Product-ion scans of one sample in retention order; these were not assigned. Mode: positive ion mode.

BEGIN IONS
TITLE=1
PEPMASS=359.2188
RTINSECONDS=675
67.016 374
89.060 290
144.075 706
166.088 501
176.080 579
222.142 461
232.132 999
275.849 273
319.320 289
327.207 300
352.861 392
357.673 272
END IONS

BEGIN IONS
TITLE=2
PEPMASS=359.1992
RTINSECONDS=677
67.014 5
199.122 23
221.107 12
221.138 19
243.154 18
255.144 9
341.067 11
352.872 6
359.201 999
END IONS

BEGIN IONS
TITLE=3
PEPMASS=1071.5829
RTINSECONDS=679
552.090 12
735.873 75
748.984 13
824.881 93
825.022 20
928.859 93
1011.621 35
1034.532 84
1040.788 65
1068.038 19
1068.389 94
1068.512 15
1068.823 32
1069.249 73
1069.489 64
1069.974 64
1070.033 87
1071.579 999
END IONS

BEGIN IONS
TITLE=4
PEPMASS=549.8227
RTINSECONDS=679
89.059 19
133.086 25
144.078 11
166.087 10
177.111 19
188.107 13
233.129 9
276.157 20
549.823 999
END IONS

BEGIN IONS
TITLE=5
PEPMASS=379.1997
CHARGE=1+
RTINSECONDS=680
85.012 21
89.060 32
133.096 22
174.071 26
177.111 36
189.045 17
196.088 52
233.073 40
235.070 12
240.115 36
271.131 27
277.102 58
284.136 13
306.146 21
315.155 27
321.112 11
364.861 42
379.200 999
END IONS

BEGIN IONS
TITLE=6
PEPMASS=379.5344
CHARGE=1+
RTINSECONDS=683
67.014 766
85.029 177
89.058 999
90.062 227
133.088 167
177.087 250
189.037 140
215.056 123
233.069 547
234.070 100
240.113 449
262.123 359
277.093 548
284.136 190
322.129 178
328.162 162
364.861 274
365.149 244
END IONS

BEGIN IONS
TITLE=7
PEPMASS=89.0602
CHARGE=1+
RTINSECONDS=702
54.938 68
78.984 999
END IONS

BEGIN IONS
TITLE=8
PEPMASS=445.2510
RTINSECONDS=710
89.058 17
133.085 6
177.115 11
190.097 17
240.117 8
306.150 5
307.176 5
338.827 10
415.898 9
430.908 14
439.927 6
440.260 5
445.250 999
END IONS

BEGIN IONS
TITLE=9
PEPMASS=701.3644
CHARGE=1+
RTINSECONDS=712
71.048 39
81.034 85
83.051 87
95.049 56
99.043 44
105.068 44
107.049 41
119.084 55
147.081 37
167.104 40
195.102 41
277.095 59
487.300 37
546.278 42
656.345 58
656.853 106
678.360 999
678.864 600
END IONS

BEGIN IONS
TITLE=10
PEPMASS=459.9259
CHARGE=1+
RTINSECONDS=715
64.006 162
73.030 59
73.066 148
87.042 58
89.061 999
90.060 68
124.080 99
131.061 824
133.088 405
146.071 105
174.075 356
175.087 103
196.088 227
240.107 105
262.127 91
336.175 70
358.171 59
372.198 64
END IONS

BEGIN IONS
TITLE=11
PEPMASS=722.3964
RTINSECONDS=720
89.060 8
259.155 17
291.160 17
291.183 13
492.345 11
575.360 9
576.217 8
606.214 13
691.588 14
692.423 109
692.484 10
692.928 35
715.930 27
716.296 27
720.410 7
720.578 29
720.701 17
722.392 999
END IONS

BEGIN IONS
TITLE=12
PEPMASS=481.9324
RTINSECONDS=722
60.080 11
89.060 6
419.756 8
445.270 7
461.951 57
462.279 34
481.929 999
END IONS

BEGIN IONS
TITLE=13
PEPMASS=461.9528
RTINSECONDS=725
80.056 6
89.061 22
102.068 8
124.084 7
133.088 14
168.110 16
177.111 22
199.125 31
221.141 26
243.152 27
265.165 35
279.843 8
287.179 30
309.197 18
331.196 8
353.223 8
397.249 8
461.952 999
END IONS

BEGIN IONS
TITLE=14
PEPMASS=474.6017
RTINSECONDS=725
133.089 361
161.119 570
265.159 224
292.829 999
439.262 164
439.425 163
472.369 129
472.837 148
END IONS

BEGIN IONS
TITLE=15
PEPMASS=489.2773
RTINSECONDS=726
221.144 20
277.818 19
372.936 10
445.916 18
469.286 16
489.277 999
END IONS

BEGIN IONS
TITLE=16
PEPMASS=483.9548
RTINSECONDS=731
67.017 8
87.045 20
89.057 11
133.083 8
177.113 28
190.122 22
221.138 47
265.168 24
316.856 16
320.178 6
345.870 23
375.227 11
450.308 11
469.267 7
477.295 15
477.337 10
483.956 999
END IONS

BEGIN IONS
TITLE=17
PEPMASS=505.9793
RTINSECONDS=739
89.061 22
124.077 6
133.085 20
155.101 18
177.112 8
199.125 14
221.138 30
243.155 28
265.166 24
287.176 14
307.174 6
309.190 6
331.207 8
353.220 12
375.233 11
397.245 7
441.267 9
505.979 999
END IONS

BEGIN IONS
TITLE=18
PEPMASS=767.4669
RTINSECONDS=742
89.059 27
177.111 41
326.219 19
349.720 21
547.298 16
556.641 19
650.100 41
674.784 73
697.798 72
733.666 72
736.958 58
744.883 17
761.609 72
763.008 68
764.544 72
764.621 21
765.535 35
767.470 999
END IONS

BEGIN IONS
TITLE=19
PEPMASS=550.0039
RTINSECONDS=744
80.057 6
89.059 10
133.086 21
177.111 14
221.140 35
222.141 5
243.153 28
265.170 25
309.193 16
353.217 7
397.242 7
419.262 8
419.758 6
441.270 8
485.301 5
550.004 999
END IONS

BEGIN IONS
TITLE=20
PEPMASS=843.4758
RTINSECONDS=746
144.076 8
297.158 12
790.400 7
793.482 8
813.469 14
813.980 5
827.738 19
841.817 19
843.475 999
END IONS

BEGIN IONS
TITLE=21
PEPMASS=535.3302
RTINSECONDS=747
89.059 19
116.914 6
124.083 5
133.086 21
177.113 15
199.126 8
221.141 21
243.152 22
265.165 27
287.180 11
419.756 7
441.271 5
441.771 7
535.328 999
END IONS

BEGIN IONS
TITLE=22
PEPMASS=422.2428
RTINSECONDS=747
89.060 24
155.101 22
177.112 22
190.095 21
221.140 73
243.152 24
263.134 35
265.164 32
277.813 24
286.162 19
307.162 16
307.927 17
309.193 26
322.192 24
322.844 15
329.942 15
330.192 24
422.242 999
END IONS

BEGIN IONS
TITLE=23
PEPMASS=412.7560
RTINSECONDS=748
89.059 39
124.083 32
133.087 82
146.094 23
168.108 23
177.114 56
199.128 31
221.138 49
243.154 50
265.167 82
279.845 21
280.180 20
294.852 19
309.195 19
323.866 24
331.208 21
338.883 25
412.757 999
END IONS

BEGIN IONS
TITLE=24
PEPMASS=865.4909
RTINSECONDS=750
133.088 7
514.348 9
561.310 7
723.914 18
746.423 7
809.308 6
835.492 15
835.993 6
854.387 17
861.398 17
862.528 17
863.688 15
865.488 999
END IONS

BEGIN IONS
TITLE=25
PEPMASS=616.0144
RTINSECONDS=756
89.063 6
254.138 6
498.974 10
572.819 8
582.654 8
595.036 15
596.036 8
601.324 10
608.686 6
616.015 999
END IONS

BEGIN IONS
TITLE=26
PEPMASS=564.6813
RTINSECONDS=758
133.091 13
168.108 9
177.111 46
221.139 28
243.154 53
265.164 11
309.224 10
331.212 7
369.452 19
397.248 12
397.741 12
415.247 6
419.756 8
463.289 29
485.307 22
558.311 9
559.010 11
564.680 999
END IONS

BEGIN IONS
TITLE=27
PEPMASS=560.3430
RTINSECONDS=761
133.086 50
177.110 13
221.139 54
243.155 10
395.231 16
472.280 38
550.335 41
550.664 47
550.794 14
551.002 13
553.008 73
553.105 12
553.154 5
556.593 65
557.296 72
560.344 999
END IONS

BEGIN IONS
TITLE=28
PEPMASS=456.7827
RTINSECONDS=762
80.055 12
133.087 26
155.100 11
177.113 15
199.127 13
221.140 34
243.154 26
265.168 50
279.838 10
330.680 12
338.877 9
342.721 12
368.232 12
397.239 20
397.771 10
441.266 11
452.024 12
456.783 999
END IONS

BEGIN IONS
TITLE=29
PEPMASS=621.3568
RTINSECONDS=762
133.085 10
295.690 10
309.187 13
353.218 9
365.865 23
453.930 12
496.799 10
527.295 12
553.298 22
601.362 47
601.698 9
602.023 36
607.472 10
614.833 16
615.698 22
616.120 23
616.362 10
621.355 999
END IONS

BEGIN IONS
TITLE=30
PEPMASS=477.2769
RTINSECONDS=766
87.043 18
89.061 18
133.088 31
175.088 21
219.122 23
221.141 62
233.785 23
265.166 26
277.814 20
373.955 13
386.235 13
415.895 14
462.523 21
462.760 18
463.032 40
472.295 21
473.538 70
477.276 999
END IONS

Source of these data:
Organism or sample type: Mus musculus
MS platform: 6545 Q-TOF LC/MS
Health: healthy
Treatment: untreated control
Latitude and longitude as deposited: 40.00 N, 83.02 W
Extract: chloroform-methanol-water (1:3:1)
Material: bronchoalveolar lavage fluid
Study: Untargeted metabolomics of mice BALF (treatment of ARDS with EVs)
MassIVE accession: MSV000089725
